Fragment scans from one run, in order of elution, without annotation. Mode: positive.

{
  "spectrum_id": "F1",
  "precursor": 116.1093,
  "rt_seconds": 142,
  "productMz": [97.0667,98.0720,99.0785,100.0723,109.9658,110.0200,116.1090],
  "abundance": [0.13,0.20,0.11,0.11,0.07,0.08,1.00]
}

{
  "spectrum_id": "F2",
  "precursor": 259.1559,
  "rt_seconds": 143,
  "productMz": [97.0670,101.0630,119.0945,123.0798,151.0786,161.1333,163.0719,223.1344,225.1122,225.1523,240.1583,241.1475,243.1237,259.1521],
  "abundance": [0.66,0.60,0.51,0.69,0.48,0.48,0.50,0.61,0.99,0.61,0.47,0.50,1.00,0.81]
}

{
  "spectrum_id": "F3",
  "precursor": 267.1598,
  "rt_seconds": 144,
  "productMz": [99.0449,100.0465,112.0886,123.0511,145.1013,157.0864,187.1120,193.1032,209.1198,231.1371,233.1483,249.1441,251.1745,267.1582],
  "abundance": [0.36,0.21,0.28,0.20,0.20,0.33,0.26,0.20,0.38,0.39,0.20,0.23,0.21,1.00]
}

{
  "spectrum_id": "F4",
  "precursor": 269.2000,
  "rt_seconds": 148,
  "productMz": [112.0896,136.0848,137.0977,161.1057,177.1339,191.1042,204.0522,225.1162,235.2093,250.1162,251.1294,251.1640,252.1573,269.2000],
  "abundance": [0.30,0.05,0.05,0.05,0.05,0.06,0.05,0.06,0.05,0.07,0.06,0.07,0.07,1.00]
}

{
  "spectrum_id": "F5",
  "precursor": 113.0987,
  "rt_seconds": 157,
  "productMz": [75.1084,95.0888,96.1095,100.9453,108.9718,110.0430,113.1017],
  "abundance": [0.15,1.00,0.14,0.11,0.14,0.12,0.56]
}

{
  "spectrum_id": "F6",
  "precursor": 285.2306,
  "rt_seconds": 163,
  "productMz": [99.0470,112.0908,150.1394,172.1347,178.1273,183.0997,198.1495,249.1448,266.1432,267.1677,268.1774,270.1406,281.1811,285.2324],
  "abundance": [0.23,0.74,0.15,0.28,0.19,0.20,0.18,0.24,0.18,0.35,0.15,0.19,0.15,1.00]
}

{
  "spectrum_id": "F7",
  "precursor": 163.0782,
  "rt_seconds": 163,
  "productMz": [98.9778,105.0364,106.0696,121.1075,123.0843,126.0974,131.0492,139.9849,144.1142,145.0895,149.9786,157.0193,163.0789],
  "abundance": [0.21,1.00,0.16,0.23,0.18,0.10,0.35,0.26,0.20,0.19,0.13,0.06,0.93]
}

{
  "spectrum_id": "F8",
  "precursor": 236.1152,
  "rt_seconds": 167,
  "productMz": [95.0464,117.9044,123.0953,125.0993,143.1089,149.1326,159.0662,174.9289,189.0477,189.0926,191.1086,218.1545,219.1025,223.0926],
  "abundance": [0.11,0.10,0.11,0.10,0.12,0.11,1.00,0.11,0.15,0.12,0.11,0.18,0.45,0.13]
}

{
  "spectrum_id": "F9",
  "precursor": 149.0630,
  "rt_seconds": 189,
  "productMz": [98.9798,105.0352,105.0567,106.0382,106.0554,106.1168,107.0896,116.0021,121.0748,130.0069,132.0136,133.0159,149.0624],
  "abundance": [0.05,0.32,0.05,0.09,0.05,0.02,0.04,0.05,0.03,0.04,0.04,0.04,1.00]
}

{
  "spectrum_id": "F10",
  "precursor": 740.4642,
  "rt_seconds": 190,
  "productMz": [95.0524,133.0874,169.1050,181.0518,221.1435,281.1722,309.1992,317.1740,367.1799,407.2092,413.2152,453.2754,723.4438,740.4689],
  "abundance": [0.28,0.76,0.27,0.41,0.31,0.27,0.28,0.36,0.40,0.38,0.29,0.31,0.35,1.00]
}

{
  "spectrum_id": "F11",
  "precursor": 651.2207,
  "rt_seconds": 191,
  "productMz": [265.1122,321.1747,335.1459,335.1854,336.1931,337.1081,337.1570,338.1075,339.1116,339.1778,339.2173,341.1576,342.1632,393.1850],
  "abundance": [0.05,0.05,0.05,0.32,0.05,1.00,0.07,0.17,0.08,0.08,0.05,0.09,0.05,0.05]
}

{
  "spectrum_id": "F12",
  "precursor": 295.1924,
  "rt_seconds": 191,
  "productMz": [93.0733,99.0461,109.0684,119.0878,125.0648,127.0745,135.0825,137.0970,147.1165,193.1252,211.1317,259.1746,277.1890,279.1407],
  "abundance": [0.91,0.45,0.51,0.94,0.54,0.69,0.65,0.48,0.53,0.47,1.00,0.46,0.51,0.79]
}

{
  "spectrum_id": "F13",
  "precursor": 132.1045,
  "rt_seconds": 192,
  "productMz": [86.0981,87.1020,91.0544,105.0688,132.1056],
  "abundance": [0.58,0.22,0.10,0.06,1.00]
}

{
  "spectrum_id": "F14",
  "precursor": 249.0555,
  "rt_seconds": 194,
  "productMz": [137.0629,141.0945,151.1178,159.0912,160.9998,169.1257,175.1158,189.0944,190.1318,197.0096,209.1293,230.0704,233.1591,249.0549],
  "abundance": [0.17,0.15,0.13,0.15,0.15,0.13,0.15,0.17,0.13,0.13,0.15,0.54,0.13,1.00]
}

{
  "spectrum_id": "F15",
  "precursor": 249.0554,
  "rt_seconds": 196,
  "productMz": [81.0191,106.0390,131.0493,131.0938,143.0757,167.1101,172.0829,173.0622,175.2079,191.1088,213.0977,218.0299,230.0729,249.0535],
  "abundance": [0.21,0.27,0.22,0.21,0.27,0.22,0.23,0.21,0.22,0.32,0.24,0.24,0.80,1.00]
}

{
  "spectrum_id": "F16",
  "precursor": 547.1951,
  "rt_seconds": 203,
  "productMz": [181.0534,185.0813,233.0813,337.1068,337.1543,338.1114],
  "abundance": [0.07,0.05,0.12,1.00,0.06,0.21]
}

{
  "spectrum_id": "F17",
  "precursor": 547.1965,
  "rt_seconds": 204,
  "productMz": [181.0520,233.0799,335.1858,337.1072,338.1102],
  "abundance": [0.05,0.11,0.09,1.00,0.24]
}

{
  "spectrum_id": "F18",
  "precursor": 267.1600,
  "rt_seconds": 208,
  "productMz": [101.0630,105.0320,107.0874,123.0511,141.0238,141.1348,181.0146,188.1085,239.0997,249.1142,249.1492,254.9247,263.1177,267.1573],
  "abundance": [0.19,0.29,0.25,0.19,0.20,0.20,0.20,0.19,0.21,0.30,0.39,0.20,0.21,1.00]
}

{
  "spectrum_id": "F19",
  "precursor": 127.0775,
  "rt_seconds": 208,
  "productMz": [81.0727,82.9720,83.0521,84.9592,98.0405,99.0944,102.9744,109.0650,109.1011,110.9540,114.1510,116.0040,127.0789],
  "abundance": [0.19,0.17,0.20,0.25,0.25,0.16,0.13,0.16,0.16,0.14,0.14,0.09,1.00]
}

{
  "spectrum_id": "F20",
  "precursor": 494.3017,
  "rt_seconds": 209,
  "productMz": [87.0460,89.0631,124.0853,131.0718,133.0892,135.0847,168.1033,177.1108,199.1256,253.1442,311.0995,337.1089,439.2724,491.2559],
  "abundance": [0.83,1.00,0.56,0.44,0.77,0.54,0.67,0.64,0.61,0.50,0.61,0.38,0.39,0.47]
}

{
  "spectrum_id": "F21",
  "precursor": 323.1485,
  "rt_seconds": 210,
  "productMz": [97.1039,99.0445,107.0882,114.0942,121.1019,192.1431,209.1158,225.1511,271.1738,305.1418,305.1796,306.2095,307.1924,321.1671],
  "abundance": [0.33,0.77,0.51,0.59,0.34,0.35,0.48,0.39,0.45,0.45,0.41,1.00,0.47,0.55]
}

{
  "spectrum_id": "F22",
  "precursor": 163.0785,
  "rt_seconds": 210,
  "productMz": [74.9413,96.8905,105.0353,106.0388,106.0736,119.1119,121.0287,139.9847,142.0692,153.1525,154.0221,157.0142,160.0652,163.0748],
  "abundance": [0.14,0.14,0.48,0.12,0.15,0.12,0.14,0.16,0.17,0.17,0.15,0.16,0.20,1.00]
}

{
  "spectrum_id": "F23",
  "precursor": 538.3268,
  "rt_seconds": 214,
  "productMz": [87.0472,89.0599,133.0877,149.0961,156.1072,177.1136,181.0520,184.0817,185.0511,199.1310,221.1380,337.1068,503.2577,535.2899],
  "abundance": [0.36,0.77,1.00,0.35,0.35,0.95,0.34,0.42,0.34,0.42,0.36,0.39,0.44,0.78]
}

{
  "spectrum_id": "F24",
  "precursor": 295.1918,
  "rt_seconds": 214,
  "productMz": [109.0662,109.1010,125.0999,127.0769,147.1199,153.0959,159.1184,167.1103,183.1005,195.1027,197.0120,219.1396,277.1829,279.1983],
  "abundance": [0.48,0.49,0.58,0.50,0.44,0.48,0.46,0.48,0.70,0.75,0.48,0.61,1.00,0.46]
}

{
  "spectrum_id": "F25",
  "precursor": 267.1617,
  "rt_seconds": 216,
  "productMz": [97.1098,105.0688,127.0770,149.1011,151.0966,172.0046,174.0991,183.1031,207.1450,209.1579,227.1009,249.1539,257.1028,267.1595],
  "abundance": [0.25,0.24,0.27,0.36,0.24,0.25,0.26,0.24,0.35,0.24,0.24,0.58,0.28,1.00]
}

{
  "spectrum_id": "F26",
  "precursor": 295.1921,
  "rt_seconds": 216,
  "productMz": [105.0708,109.0681,123.0490,133.0564,145.0932,153.0919,179.1084,195.1051,217.1647,259.1700,277.1503,277.1854,279.1995,295.1886],
  "abundance": [0.53,0.41,0.63,0.70,0.43,0.56,0.57,0.46,0.53,0.46,0.48,0.44,0.63,1.00]
}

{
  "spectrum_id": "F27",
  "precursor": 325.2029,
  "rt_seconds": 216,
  "productMz": [107.0522,125.1038,133.0685,171.1167,181.0567,183.1024,289.1813,306.2072,307.1674,307.1926,307.2354,309.1732,323.1866,325.2075],
  "abundance": [0.80,0.55,0.63,0.50,0.49,0.89,0.53,0.53,0.48,0.64,0.61,1.00,0.86,0.84]
}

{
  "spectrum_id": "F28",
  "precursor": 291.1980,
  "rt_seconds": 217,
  "productMz": [81.0735,91.0544,99.0513,111.8499,125.0949,151.1103,187.0904,196.0981,203.0878,241.1113,255.1618,273.1827,275.1337,291.2021],
  "abundance": [0.64,0.70,0.58,0.69,0.58,0.68,0.63,0.86,0.70,0.63,1.00,0.75,0.57,0.93]
}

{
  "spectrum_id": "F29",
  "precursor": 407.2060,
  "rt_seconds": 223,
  "productMz": [111.0799,113.0613,209.1151,227.1353,233.0794,234.0841,245.1407,251.1261,293.1407,347.1811,373.1878,405.1939,405.2323,407.2050],
  "abundance": [0.21,0.14,0.16,0.31,0.76,0.19,0.25,0.18,0.20,0.16,0.21,0.19,0.40,1.00]
}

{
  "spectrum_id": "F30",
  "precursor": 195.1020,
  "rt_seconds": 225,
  "productMz": [109.9638,119.1142,127.0815,133.0823,135.0433,135.0802,137.0977,139.1164,139.1606,147.0499,155.0552,173.0124,179.1122,195.1047],
  "abundance": [0.23,0.22,0.26,0.20,0.22,0.22,0.19,0.26,0.22,0.23,0.21,0.23,0.41,1.00]
}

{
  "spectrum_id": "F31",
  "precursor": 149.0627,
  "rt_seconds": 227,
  "productMz": [95.0833,95.9420,97.9953,104.8651,105.0349,106.0409,108.8867,112.0939,112.9564,120.0031,122.8462,133.0685,147.1921,149.0625],
  "abundance": [0.02,0.02,0.02,0.02,0.17,0.02,0.02,0.01,0.02,0.02,0.02,0.02,0.02,1.00]
}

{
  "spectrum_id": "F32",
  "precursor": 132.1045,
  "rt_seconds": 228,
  "productMz": [86.0987,87.1017,109.0630,122.0280,132.1041],
  "abundance": [1.00,0.14,0.19,0.16,0.90]
}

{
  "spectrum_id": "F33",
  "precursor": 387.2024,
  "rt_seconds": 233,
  "productMz": [125.0652,135.0869,149.0596,149.0995,151.0432,209.0620,209.1180,219.0785,351.2161,352.2295,353.2316,369.1331,385.2228,387.2028],
  "abundance": [0.54,0.44,0.44,0.48,0.38,0.46,0.60,0.38,0.33,0.38,0.63,0.47,0.51,1.00]
}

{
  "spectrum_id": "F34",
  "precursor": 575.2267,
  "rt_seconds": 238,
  "productMz": [133.0895,181.0880,205.1039,233.0833,261.1100,265.1400,337.1057,338.1118,365.1374,366.1442,485.3213,539.3107,573.2713,573.3411],
  "abundance": [0.16,0.12,0.13,0.09,0.42,0.10,1.00,0.13,0.34,0.15,0.10,0.11,0.09,0.09]
}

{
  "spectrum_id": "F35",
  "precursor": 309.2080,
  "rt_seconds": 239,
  "productMz": [93.0716,119.0875,125.0962,127.0776,167.0738,173.0984,181.1251,209.1590,227.1708,275.1997,292.1983,293.2101,307.1893,309.2049],
  "abundance": [0.53,0.61,0.58,0.51,0.60,0.67,0.55,0.70,0.53,0.69,0.57,0.92,0.80,1.00]
}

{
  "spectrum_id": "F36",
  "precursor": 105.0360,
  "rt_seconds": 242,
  "productMz": [103.0552,105.0359],
  "abundance": [0.03,1.00]
}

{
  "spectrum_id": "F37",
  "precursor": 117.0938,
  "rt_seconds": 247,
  "productMz": [88.0690,117.0921],
  "abundance": [0.84,1.00]
}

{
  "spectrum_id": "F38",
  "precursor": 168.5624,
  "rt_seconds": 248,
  "productMz": [95.0851,105.0365,105.0565,109.0308,110.1076,136.0684,137.0417,139.0408,147.0497,151.0979,151.1175,157.0558,158.0595,166.0579],
  "abundance": [0.31,0.52,0.42,0.36,0.34,0.31,0.46,0.34,0.44,0.29,0.29,1.00,0.36,0.33]
}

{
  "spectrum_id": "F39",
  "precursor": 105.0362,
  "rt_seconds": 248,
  "productMz": [79.0203,105.0365],
  "abundance": [0.12,1.00]
}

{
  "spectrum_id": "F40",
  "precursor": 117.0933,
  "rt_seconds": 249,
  "productMz": [94.9805,112.9943],
  "abundance": [0.90,1.00]
}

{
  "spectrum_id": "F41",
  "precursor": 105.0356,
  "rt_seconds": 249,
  "productMz": [78.0427,83.9071,105.0359],
  "abundance": [0.12,0.11,1.00]
}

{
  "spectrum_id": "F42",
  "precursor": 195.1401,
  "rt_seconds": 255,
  "productMz": [81.0727,83.0891,97.0628,107.0865,109.0693,132.0546,133.0892,135.0779,135.1149,143.0519,153.0887,155.1072,185.1054,195.1426],
  "abundance": [0.31,0.28,0.30,0.26,0.29,0.37,0.33,0.26,0.27,0.28,0.29,0.33,0.27,1.00]
}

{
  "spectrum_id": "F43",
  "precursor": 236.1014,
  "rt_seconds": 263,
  "productMz": [109.0298,109.0692,111.0809,117.1093,125.0638,163.0765,165.0222,175.0367,175.0630,177.0888,189.1078,209.0499,221.1166,236.1018],
  "abundance": [0.24,0.26,0.30,0.28,0.29,0.26,0.45,0.28,0.27,0.24,0.25,0.25,0.28,1.00]
}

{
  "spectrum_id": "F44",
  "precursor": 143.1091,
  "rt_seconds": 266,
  "productMz": [84.0437,84.9628,85.0673,97.0666,97.1019,125.0963,125.9856,128.0602,143.1098],
  "abundance": [0.22,0.24,0.31,0.21,0.20,0.25,0.19,0.25,1.00]
}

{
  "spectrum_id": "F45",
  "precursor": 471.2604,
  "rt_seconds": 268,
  "productMz": [99.0471,111.0468,125.0959,157.0863,161.0978,171.1217,189.1229,227.1280,233.0812,261.1127,262.1138,453.2506,454.2491,471.2598],
  "abundance": [0.15,0.16,0.16,0.15,0.15,0.16,0.19,0.58,0.36,1.00,0.19,0.32,0.15,0.86]
}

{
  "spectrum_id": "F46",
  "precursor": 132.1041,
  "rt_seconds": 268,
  "productMz": [86.0991,87.0051,87.0997,93.0703,113.9683,132.1048],
  "abundance": [0.54,0.03,0.11,0.07,0.10,1.00]
}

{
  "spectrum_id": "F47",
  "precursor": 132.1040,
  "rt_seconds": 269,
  "productMz": [86.0984,91.0525,132.1048],
  "abundance": [0.47,0.13,1.00]
}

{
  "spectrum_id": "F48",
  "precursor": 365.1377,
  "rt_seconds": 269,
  "productMz": [159.1185,167.0738,170.1299,191.0123,195.0888,209.1175,311.0469,320.1612,345.7498,347.1824,347.2206,347.2669,363.2127,365.1391],
  "abundance": [0.14,0.12,0.10,0.09,0.09,0.10,0.09,0.09,0.11,0.22,0.12,0.09,0.13,1.00]
}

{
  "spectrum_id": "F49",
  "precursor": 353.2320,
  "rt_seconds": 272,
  "productMz": [93.0723,119.0533,121.1271,157.0890,161.1333,195.1167,209.1520,286.1559,301.1461,302.2198,316.2078,334.6811,351.2160,353.2317],
  "abundance": [0.09,0.08,0.08,0.08,0.09,0.08,0.08,0.08,0.12,0.08,0.08,0.10,0.13,1.00]
}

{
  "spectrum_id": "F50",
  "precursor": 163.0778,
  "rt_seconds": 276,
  "productMz": [80.9689,98.8531,105.0368,106.0367,107.1038,109.1044,117.0683,131.0536,145.1204,151.0735,163.0796],
  "abundance": [0.10,0.09,0.34,0.08,0.14,0.05,0.06,0.07,0.07,0.02,1.00]
}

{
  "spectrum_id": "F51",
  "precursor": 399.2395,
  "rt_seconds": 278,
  "productMz": [109.1027,163.1162,165.0911,189.1204,193.1261,209.1189,211.1342,212.1375,237.1489,243.0596,361.2339,365.2285,383.2461,399.2374],
  "abundance": [0.39,0.18,0.20,0.22,0.32,0.30,0.47,0.21,0.19,0.28,0.25,0.19,0.21,1.00]
}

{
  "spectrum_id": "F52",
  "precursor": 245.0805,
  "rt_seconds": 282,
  "productMz": [120.0815,129.0994,140.0083,145.0918,185.0864,191.1278,193.0784,207.7630,209.1521,211.1372,212.1062,217.8242,241.1760,245.0822],
  "abundance": [0.21,0.20,0.28,0.24,0.24,0.23,0.29,0.22,0.26,0.23,0.22,0.23,0.24,1.00]
}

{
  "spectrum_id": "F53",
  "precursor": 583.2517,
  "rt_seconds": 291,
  "productMz": [123.0445,123.0807,223.1311,249.1749,268.1659,269.1427,335.2216,336.2262,337.1089,338.1126,339.1096,580.3580,581.2951,581.3637],
  "abundance": [0.10,0.10,0.13,0.09,0.08,0.16,0.19,0.10,1.00,0.19,0.15,0.13,0.47,0.12]
}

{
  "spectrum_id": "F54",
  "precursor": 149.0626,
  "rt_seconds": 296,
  "productMz": [104.9792,105.0356,106.0394,132.0112,137.8645,146.0392,149.0621],
  "abundance": [0.04,0.43,0.04,0.03,0.03,0.04,1.00]
}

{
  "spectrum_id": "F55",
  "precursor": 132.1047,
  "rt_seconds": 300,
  "productMz": [86.0804,86.0989,86.8864,87.1071,91.0558,95.0521,122.0212,132.1056],
  "abundance": [0.25,1.00,0.05,0.15,0.24,0.21,0.21,1.00]
}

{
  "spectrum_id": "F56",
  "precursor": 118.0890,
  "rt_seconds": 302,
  "productMz": [100.0425,104.9750,118.0904],
  "abundance": [0.23,0.03,1.00]
}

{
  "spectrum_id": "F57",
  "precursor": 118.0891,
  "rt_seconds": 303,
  "productMz": [76.9281,108.0998,118.0896],
  "abundance": [0.10,0.10,1.00]
}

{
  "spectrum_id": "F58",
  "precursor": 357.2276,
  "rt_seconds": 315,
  "productMz": [86.0695,107.0895,111.9676,113.0958,118.0901,163.0773,171.1036,175.1103,189.1140,261.0453,323.1947,343.2166,355.2822,357.2323],
  "abundance": [0.35,0.30,0.30,0.30,0.31,1.00,0.36,0.41,0.34,0.30,0.30,0.42,0.43,0.90]
}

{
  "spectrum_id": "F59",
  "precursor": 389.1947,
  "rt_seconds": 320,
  "productMz": [92.0624,99.0448,117.0898,121.1029,123.0841,137.0672,157.0863,163.1200,247.0893,341.1300,357.2225,363.6734,366.7352,389.1959],
  "abundance": [0.05,0.08,0.05,0.06,0.09,0.06,0.05,0.06,0.06,0.06,0.06,0.07,0.06,1.00]
}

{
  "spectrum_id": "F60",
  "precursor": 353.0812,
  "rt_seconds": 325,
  "productMz": [105.0363,107.1081,111.0861,137.1350,138.1074,138.1308,155.1246,163.0950,165.1297,183.1042,209.1666,239.1616,317.2175,353.0816],
  "abundance": [0.36,0.23,0.25,0.21,0.25,0.23,0.26,0.21,0.35,0.24,0.21,0.24,0.21,1.00]
}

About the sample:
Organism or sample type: Homo sapiens
Mass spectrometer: maXis
Preparation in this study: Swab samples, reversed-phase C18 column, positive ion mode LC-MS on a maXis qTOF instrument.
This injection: material: skin swab, navel; method: C18 column, positive mode, maXis
Study: Surferbiome Morocco
